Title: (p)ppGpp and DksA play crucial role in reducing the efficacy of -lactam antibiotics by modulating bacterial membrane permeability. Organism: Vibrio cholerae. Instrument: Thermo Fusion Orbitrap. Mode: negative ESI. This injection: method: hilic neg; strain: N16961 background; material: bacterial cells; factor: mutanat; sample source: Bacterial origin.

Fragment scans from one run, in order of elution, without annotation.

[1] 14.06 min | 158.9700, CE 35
59.014 100
60.017 4
61.018 5
150.006 2

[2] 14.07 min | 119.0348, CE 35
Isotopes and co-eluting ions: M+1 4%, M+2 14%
59.014 100

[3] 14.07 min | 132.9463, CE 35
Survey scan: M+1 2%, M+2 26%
50.883 13
55.508 15
59.013 100
65.952 19
85.574 15
89.784 18
93.298 17
109.984 17

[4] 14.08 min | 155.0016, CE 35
59.014 100

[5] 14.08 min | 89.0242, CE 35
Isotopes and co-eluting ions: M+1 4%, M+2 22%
53.444 44
53.457 43
54.903 45
55.773 52
60.580 47
61.674 45
68.303 48
76.631 45
79.892 40
89.024 100

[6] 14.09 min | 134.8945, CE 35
59.013 100
64.350 51
74.783 42
75.434 44
79.613 50
83.590 45
119.509 44
134.894 91

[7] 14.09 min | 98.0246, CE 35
59.355 80
60.649 100
70.674 91
73.387 97
85.380 95

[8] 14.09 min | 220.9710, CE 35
59.013 96
63.003 52
66.089 50
73.028 51
76.107 47
85.074 48
149.997 100
150.004 74
155.956 66

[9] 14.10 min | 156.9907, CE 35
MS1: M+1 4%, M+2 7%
59.014 100

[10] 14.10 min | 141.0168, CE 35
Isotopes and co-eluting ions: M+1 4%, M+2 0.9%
59.014 100

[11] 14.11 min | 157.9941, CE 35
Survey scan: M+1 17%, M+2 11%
59.014 100
60.017 31
91.870 2
100.044 2

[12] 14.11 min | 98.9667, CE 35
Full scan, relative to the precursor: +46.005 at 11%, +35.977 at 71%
51.230 16
55.699 18
57.834 15
59.013 24
60.307 17
60.993 100
81.333 17

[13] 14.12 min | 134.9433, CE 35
59.013 100
65.245 46
86.856 47
107.036 44

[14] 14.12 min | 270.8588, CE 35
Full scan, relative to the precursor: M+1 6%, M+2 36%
50.974 78
59.014 100
67.040 79
72.070 76
113.129 80
153.033 90
217.252 81

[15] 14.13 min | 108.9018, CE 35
50.545 88
51.580 89
52.815 90
62.802 100
72.845 95
76.081 80
105.105 96

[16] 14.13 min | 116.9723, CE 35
58.888 26
59.013 100
64.080 28
73.029 35
99.925 48
103.974 31

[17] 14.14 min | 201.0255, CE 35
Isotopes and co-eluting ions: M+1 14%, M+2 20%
56.075 11
59.014 100
62.904 13
68.058 12
80.100 13
103.017 11
152.104 13
186.110 15
187.917 12

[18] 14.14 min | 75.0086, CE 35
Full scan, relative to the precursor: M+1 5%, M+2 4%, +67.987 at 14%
50.550 80
50.895 61
58.294 64
59.485 60
70.130 60
75.008 100

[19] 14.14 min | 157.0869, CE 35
59.014 100

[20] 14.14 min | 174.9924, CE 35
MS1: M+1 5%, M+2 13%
56.738 23
59.013 100
63.714 21
70.684 22
80.514 21
81.878 23
87.597 21
101.827 26
113.302 26
114.897 23
131.711 34

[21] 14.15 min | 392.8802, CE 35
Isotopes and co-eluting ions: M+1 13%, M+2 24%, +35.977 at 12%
59.013 100
156.991 42
196.066 27
200.223 22
261.322 22

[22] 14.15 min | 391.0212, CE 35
59.014 100
59.943 19
72.937 19
110.898 23
113.137 20
129.967 19
149.967 21
149.997 24
150.004 27
213.889 20

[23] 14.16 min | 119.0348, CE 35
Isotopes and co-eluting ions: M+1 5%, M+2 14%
59.014 100

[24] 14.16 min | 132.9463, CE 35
59.013 100
66.023 12
69.911 12
80.936 11
86.119 13

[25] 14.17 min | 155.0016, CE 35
59.014 100

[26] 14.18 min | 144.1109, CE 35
54.049 54
61.988 100
64.938 58
85.941 54

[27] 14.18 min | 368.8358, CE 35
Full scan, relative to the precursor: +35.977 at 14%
50.050 58
132.946 100
149.977 83
149.983 72
197.166 61
316.394 53
332.224 57

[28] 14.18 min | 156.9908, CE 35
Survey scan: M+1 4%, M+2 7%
59.014 100

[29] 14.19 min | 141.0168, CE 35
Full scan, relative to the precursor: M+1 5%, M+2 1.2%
59.014 100

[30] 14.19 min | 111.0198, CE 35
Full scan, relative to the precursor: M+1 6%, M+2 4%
52.183 36
59.961 41
60.191 44
60.231 42
62.634 35
65.071 36
83.333 39
111.019 100

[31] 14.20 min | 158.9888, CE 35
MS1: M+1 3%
59.014 100
60.017 3
61.018 6

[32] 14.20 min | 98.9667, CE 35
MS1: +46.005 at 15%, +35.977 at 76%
60.993 100
65.936 29
72.662 26

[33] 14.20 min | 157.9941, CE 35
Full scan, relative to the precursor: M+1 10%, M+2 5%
59.014 100
60.017 31
62.158 2
92.217 2
102.796 2

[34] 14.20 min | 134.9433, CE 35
59.013 100
74.072 44
98.902 49
114.849 53

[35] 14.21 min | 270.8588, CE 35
52.003 64
54.056 57
56.018 62
59.013 100
73.071 66
126.896 61
185.926 65
199.804 64
206.145 65

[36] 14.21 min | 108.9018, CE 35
52.566 84
57.481 86
59.995 89
63.754 94
82.959 100
86.368 100

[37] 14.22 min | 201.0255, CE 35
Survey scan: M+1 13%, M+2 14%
56.652 11
59.014 100
71.325 11
83.408 9
86.291 10
97.653 9
101.814 10
105.224 11

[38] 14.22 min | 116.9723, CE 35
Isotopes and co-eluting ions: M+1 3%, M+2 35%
59.013 100
59.073 25
73.038 26
99.926 39

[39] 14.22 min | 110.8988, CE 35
55.577 74
62.537 75
63.700 100

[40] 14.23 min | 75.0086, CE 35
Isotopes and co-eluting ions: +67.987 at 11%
64.008 56
65.720 58
66.868 64
67.352 60
75.008 100

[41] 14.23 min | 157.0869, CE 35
59.014 100

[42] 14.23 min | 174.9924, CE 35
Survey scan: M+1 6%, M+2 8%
50.005 17
58.073 19
59.013 100
108.028 19
112.054 19
158.833 19

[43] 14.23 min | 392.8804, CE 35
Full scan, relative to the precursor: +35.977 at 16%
59.014 100
141.016 23
144.892 21
156.991 33
227.082 23
334.696 22

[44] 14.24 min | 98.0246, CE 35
66.250 83
66.621 94
68.213 92
72.324 100
75.178 86

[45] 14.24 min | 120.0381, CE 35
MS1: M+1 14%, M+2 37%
59.014 100
60.017 13

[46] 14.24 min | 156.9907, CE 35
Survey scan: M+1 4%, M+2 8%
59.014 100

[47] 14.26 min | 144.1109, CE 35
53.262 72
54.226 74
61.988 100
72.803 68
135.155 61

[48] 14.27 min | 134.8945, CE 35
59.013 100
60.063 39
87.032 37
90.953 43
116.007 40
134.894 96

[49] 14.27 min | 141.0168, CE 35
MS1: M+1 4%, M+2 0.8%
59.014 100

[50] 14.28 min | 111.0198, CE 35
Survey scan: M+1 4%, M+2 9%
54.010 49
62.908 41
109.093 39
111.019 100

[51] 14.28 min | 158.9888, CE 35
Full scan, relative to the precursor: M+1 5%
59.014 100
60.017 3
61.018 7

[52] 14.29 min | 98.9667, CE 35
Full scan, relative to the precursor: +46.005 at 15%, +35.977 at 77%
50.022 22
59.013 24
60.993 100
62.994 20

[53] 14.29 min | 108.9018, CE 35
50.890 100
60.331 80
65.186 80
70.166 81
74.952 82

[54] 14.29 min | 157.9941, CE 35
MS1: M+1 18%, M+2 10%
59.014 100
60.017 23

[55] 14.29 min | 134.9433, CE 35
50.077 41
53.071 44
59.013 100

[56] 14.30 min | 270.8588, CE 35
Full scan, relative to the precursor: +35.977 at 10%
59.013 74
131.153 60
149.998 100
171.023 62
216.882 67
263.977 62

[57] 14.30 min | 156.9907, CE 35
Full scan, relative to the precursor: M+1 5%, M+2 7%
59.014 100

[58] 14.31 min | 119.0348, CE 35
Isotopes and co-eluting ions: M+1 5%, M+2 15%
59.014 100

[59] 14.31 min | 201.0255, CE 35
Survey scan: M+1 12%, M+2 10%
59.014 100
108.900 13
123.012 10
185.782 12

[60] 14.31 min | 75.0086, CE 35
51.576 40
51.629 32
52.316 36
55.396 29
57.124 33
59.230 37
60.946 37
69.201 36
75.008 100

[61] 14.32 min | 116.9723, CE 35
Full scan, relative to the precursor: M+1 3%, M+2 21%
59.013 100
60.104 40
64.778 35
90.941 40
99.925 46

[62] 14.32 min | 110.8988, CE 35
50.956 91
60.038 78
66.209 100
71.769 84
101.622 88

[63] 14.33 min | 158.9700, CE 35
59.014 100
60.017 4
61.018 5

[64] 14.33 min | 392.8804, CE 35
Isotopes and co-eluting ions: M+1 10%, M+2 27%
59.013 100
149.978 33
150.003 23
152.996 20

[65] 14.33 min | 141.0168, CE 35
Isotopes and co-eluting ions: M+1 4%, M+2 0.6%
59.014 100

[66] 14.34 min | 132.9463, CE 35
57.757 19
59.013 100
59.705 19
64.436 17
65.600 23
66.720 19
71.104 17
71.735 22
77.212 19
90.108 19
110.332 18

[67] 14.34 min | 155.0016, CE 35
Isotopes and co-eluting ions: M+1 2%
59.014 100
76.970 2

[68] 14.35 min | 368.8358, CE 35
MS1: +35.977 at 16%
59.013 77
132.946 90
271.711 100
283.095 98

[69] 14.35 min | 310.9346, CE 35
59.013 100
72.963 24
171.146 21
183.012 37
184.225 24
200.901 24
242.839 21

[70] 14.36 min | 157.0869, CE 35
59.014 100

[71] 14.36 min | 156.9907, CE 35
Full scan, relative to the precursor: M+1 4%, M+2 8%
59.014 100

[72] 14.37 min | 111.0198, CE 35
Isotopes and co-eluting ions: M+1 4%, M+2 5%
56.132 28
88.144 34
111.020 100

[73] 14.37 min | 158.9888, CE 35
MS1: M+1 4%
59.014 100
60.017 3
61.018 5

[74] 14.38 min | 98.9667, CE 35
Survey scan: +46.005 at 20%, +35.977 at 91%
54.496 28
59.013 33
60.993 100
61.290 29
73.051 28
88.195 27
94.548 26
97.238 27
